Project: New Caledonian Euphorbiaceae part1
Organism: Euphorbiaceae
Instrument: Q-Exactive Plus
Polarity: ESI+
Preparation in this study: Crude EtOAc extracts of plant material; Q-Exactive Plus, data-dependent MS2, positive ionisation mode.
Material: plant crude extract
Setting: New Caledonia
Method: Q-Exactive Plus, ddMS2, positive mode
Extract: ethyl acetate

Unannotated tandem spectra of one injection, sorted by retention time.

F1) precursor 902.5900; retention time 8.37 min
486.241 (79), 491.246 (73), 516.251 (88), 517.260 (142), 519.277 (72), 560.242 (295), 561.249 (999), 562.253 (524), 563.264 (469), 564.269 (266), 573.250 (182), 574.253 (118), 577.281 (168), 578.285 (126), 591.261 (87), 622.278 (124), 623.286 (312), 624.289 (174)

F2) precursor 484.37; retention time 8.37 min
81.070 (9), 199.095 (17), 484.369 (999)

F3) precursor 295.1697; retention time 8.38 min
57.071 (312), 67.055 (414), 69.071 (402), 81.070 (352), 93.070 (332), 95.086 (364), 107.086 (300), 133.102 (523), 185.133 (344), 197.133 (329), 207.117 (443), 209.096 (296), 211.112 (393), 225.128 (562), 262.136 (327), 267.174 (369), 277.159 (999), 295.169 (946)

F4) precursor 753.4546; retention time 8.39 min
63.988 (60), 81.070 (23), 176.044 (28), 199.112 (39), 211.094 (174), 217.083 (28), 227.143 (37), 269.154 (49), 297.148 (140), 319.130 (675), 320.134 (67), 335.161 (38), 336.165 (33), 337.141 (999), 338.144 (121), 507.235 (156), 524.274 (44), 565.348 (31)

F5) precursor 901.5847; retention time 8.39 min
486.243 (82), 491.245 (82), 516.252 (78), 517.261 (115), 519.278 (68), 531.239 (77), 560.242 (354), 561.250 (999), 562.254 (225), 563.266 (489), 564.269 (114), 573.250 (240), 577.281 (191), 578.287 (79), 591.261 (109), 622.279 (143), 623.286 (341), 624.290 (77)

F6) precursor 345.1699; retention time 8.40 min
69.070 (97), 209.096 (80), 211.075 (102), 211.111 (91), 213.091 (149), 223.148 (84), 225.091 (253), 239.106 (218), 251.142 (92), 253.121 (66), 253.158 (121), 255.137 (313), 256.145 (227), 268.145 (645), 269.153 (999), 270.156 (123), 281.153 (185), 297.148 (163)

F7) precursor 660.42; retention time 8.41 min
269.151 (20), 297.148 (21), 313.141 (35), 385.162 (248), 386.166 (80), 403.173 (999), 404.176 (418), 405.178 (38)

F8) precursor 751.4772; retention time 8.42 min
211.094 (151), 307.167 (31), 335.162 (999), 336.166 (122), 523.268 (129), 524.270 (25)

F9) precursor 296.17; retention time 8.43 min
69.070 (479), 133.101 (498), 143.086 (484), 169.101 (508), 183.117 (653), 185.132 (673), 188.119 (728), 197.133 (572), 207.117 (702), 209.096 (528), 211.111 (641), 225.127 (735), 249.164 (476), 262.135 (530), 267.175 (696), 277.158 (999), 278.162 (557), 296.172 (556)

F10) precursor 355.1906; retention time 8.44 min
95.086 (308), 109.101 (257), 145.101 (232), 169.101 (271), 183.117 (344), 197.096 (234), 197.132 (432), 207.117 (434), 211.112 (578), 225.127 (661), 239.107 (309), 239.180 (544), 249.163 (238), 253.158 (242), 262.135 (254), 267.175 (999), 277.158 (451), 295.169 (750)

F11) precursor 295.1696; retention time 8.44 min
133.102 (346), 169.101 (323), 173.096 (378), 181.101 (339), 183.117 (420), 185.133 (349), 188.120 (518), 197.096 (362), 197.133 (387), 207.117 (615), 211.112 (436), 225.128 (654), 235.112 (312), 249.164 (349), 262.135 (396), 267.174 (668), 277.159 (902), 295.169 (999)

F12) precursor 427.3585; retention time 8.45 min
57.071 (467), 69.071 (731), 71.086 (453), 81.071 (734), 83.086 (490), 95.086 (999), 97.102 (342), 107.086 (403), 109.102 (669), 121.101 (440), 123.117 (462), 133.102 (345), 145.101 (609), 147.117 (931), 159.117 (555), 161.133 (454), 241.195 (383), 381.353 (714)

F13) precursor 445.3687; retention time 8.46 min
55.055 (266), 57.071 (620), 69.071 (754), 71.086 (330), 81.071 (766), 83.086 (539), 95.086 (387), 97.102 (329), 109.102 (309), 151.076 (549), 165.091 (818), 175.076 (248), 177.091 (497), 189.092 (389), 191.107 (340), 202.099 (420), 203.107 (999), 217.123 (634)

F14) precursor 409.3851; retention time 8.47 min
69.071 (231), 81.071 (541), 83.086 (183), 95.086 (999), 107.086 (265), 109.102 (812), 121.102 (336), 123.117 (456), 133.102 (151), 135.117 (269), 137.133 (549), 147.117 (194), 149.133 (331), 161.133 (178), 163.149 (273), 191.180 (154), 203.180 (165), 229.196 (248)

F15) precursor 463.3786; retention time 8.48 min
57.071 (453), 69.071 (243), 71.086 (388), 81.070 (162), 83.086 (215), 85.102 (241), 95.086 (174), 97.102 (181), 109.065 (132), 109.102 (127), 111.117 (112), 123.081 (150), 125.060 (142), 127.076 (438), 139.076 (999), 177.091 (174), 347.331 (80), 417.373 (105)

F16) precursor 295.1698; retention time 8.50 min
55.055 (415), 57.071 (458), 64.073 (492), 67.055 (568), 69.071 (548), 81.070 (581), 93.070 (540), 95.086 (440), 105.071 (341), 107.086 (473), 109.101 (337), 121.101 (376), 133.101 (598), 151.112 (403), 262.135 (336), 267.174 (391), 277.159 (999), 295.170 (902)

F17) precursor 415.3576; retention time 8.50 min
57.071 (386), 69.071 (365), 71.086 (383), 81.070 (981), 83.086 (357), 95.086 (870), 97.102 (426), 107.086 (309), 109.102 (448), 121.101 (292), 147.117 (293), 151.075 (293), 157.101 (262), 159.117 (375), 175.112 (576), 379.337 (275), 397.347 (603), 415.358 (999)

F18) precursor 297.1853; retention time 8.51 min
93.070 (278), 105.070 (420), 107.086 (571), 119.086 (457), 121.101 (424), 133.101 (999), 135.081 (640), 135.117 (303), 145.101 (301), 157.101 (247), 161.096 (245), 195.117 (295), 209.132 (410), 227.143 (413), 237.128 (295), 269.154 (370), 279.174 (278), 297.185 (445)

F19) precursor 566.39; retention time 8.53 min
81.070 (23), 89.060 (21), 109.101 (23), 311.295 (287), 312.298 (36), 337.178 (999), 338.181 (347), 339.182 (30)

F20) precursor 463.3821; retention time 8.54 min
57.071 (444), 69.071 (220), 71.087 (391), 81.071 (174), 83.087 (215), 85.102 (247), 95.087 (177), 97.102 (166), 109.066 (115), 109.102 (115), 111.118 (111), 123.082 (117), 125.061 (165), 127.076 (411), 139.076 (999), 177.092 (143), 347.332 (73), 417.376 (85)

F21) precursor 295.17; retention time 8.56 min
57.071 (289), 67.055 (296), 69.071 (399), 81.071 (453), 93.070 (330), 95.086 (337), 105.071 (315), 107.086 (391), 133.102 (592), 151.112 (464), 152.116 (358), 188.120 (299), 207.116 (325), 225.128 (417), 249.164 (329), 267.174 (414), 277.159 (889), 295.170 (999)

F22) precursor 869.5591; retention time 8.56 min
69.071 (27), 81.071 (33), 95.086 (27), 459.220 (130), 460.225 (70), 461.234 (37), 492.254 (37), 519.240 (52), 520.245 (30), 532.247 (26), 533.257 (995), 534.260 (229), 560.241 (27), 565.282 (22), 577.248 (23), 592.269 (279), 593.278 (999), 594.282 (236)

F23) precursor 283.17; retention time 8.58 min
55.055 (345), 57.071 (597), 69.071 (999), 71.086 (356), 81.070 (434), 83.086 (927), 95.086 (537), 97.102 (830), 107.086 (296), 111.117 (326), 121.101 (380), 195.117 (476), 209.096 (319), 223.112 (330), 237.164 (511), 241.122 (318), 265.159 (456), 283.169 (599)

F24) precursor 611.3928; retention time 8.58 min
63.979 (47), 176.044 (29), 217.122 (25), 256.107 (159), 269.154 (27), 297.149 (35), 306.123 (57), 307.130 (46), 309.145 (23), 311.294 (107), 312.298 (29), 314.175 (28), 319.131 (207), 325.140 (27), 337.141 (999), 338.145 (111), 355.152 (618), 356.155 (66)

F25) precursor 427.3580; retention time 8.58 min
55.055 (224), 57.071 (131), 69.071 (367), 71.086 (94), 81.070 (176), 83.086 (999), 84.089 (40), 93.070 (35), 95.086 (60), 97.102 (122), 107.086 (57), 109.102 (50), 147.117 (39), 149.133 (36), 159.117 (38), 175.112 (42), 409.347 (69), 427.357 (135)

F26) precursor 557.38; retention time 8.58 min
57.071 (656), 69.034 (780), 71.086 (508), 81.071 (555), 89.060 (532), 95.086 (681), 147.081 (491), 171.117 (469), 173.096 (522), 185.097 (626), 195.118 (624), 199.112 (704), 209.097 (511), 217.123 (502), 223.112 (808), 265.159 (930), 283.170 (999), 293.155 (473)

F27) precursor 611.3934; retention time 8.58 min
227.144 (32), 251.143 (33), 256.107 (174), 257.112 (43), 268.170 (54), 269.154 (32), 296.165 (50), 297.147 (35), 306.124 (69), 307.129 (63), 314.175 (50), 319.131 (201), 320.134 (59), 325.141 (31), 337.142 (999), 338.145 (307), 355.152 (577), 356.155 (167)

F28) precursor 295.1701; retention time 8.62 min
169.101 (303), 183.117 (334), 185.132 (268), 193.101 (261), 197.096 (344), 197.132 (414), 207.117 (449), 209.097 (315), 210.104 (291), 211.112 (539), 225.127 (577), 247.112 (279), 249.164 (263), 252.151 (255), 262.135 (287), 267.174 (478), 277.159 (447), 295.169 (999)

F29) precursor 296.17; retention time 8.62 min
69.070 (535), 155.085 (555), 183.117 (708), 185.132 (509), 197.096 (641), 197.132 (612), 207.117 (939), 209.096 (638), 210.103 (700), 211.111 (883), 224.119 (492), 225.127 (999), 237.127 (482), 247.111 (516), 262.135 (534), 267.174 (579), 277.159 (726), 296.172 (650)

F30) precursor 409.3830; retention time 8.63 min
69.070 (230), 81.070 (474), 83.086 (204), 93.070 (203), 95.086 (999), 107.086 (399), 109.101 (927), 121.101 (656), 123.117 (552), 135.117 (593), 137.132 (285), 147.117 (290), 149.132 (635), 161.132 (270), 163.148 (427), 189.164 (216), 191.179 (500), 217.195 (261)
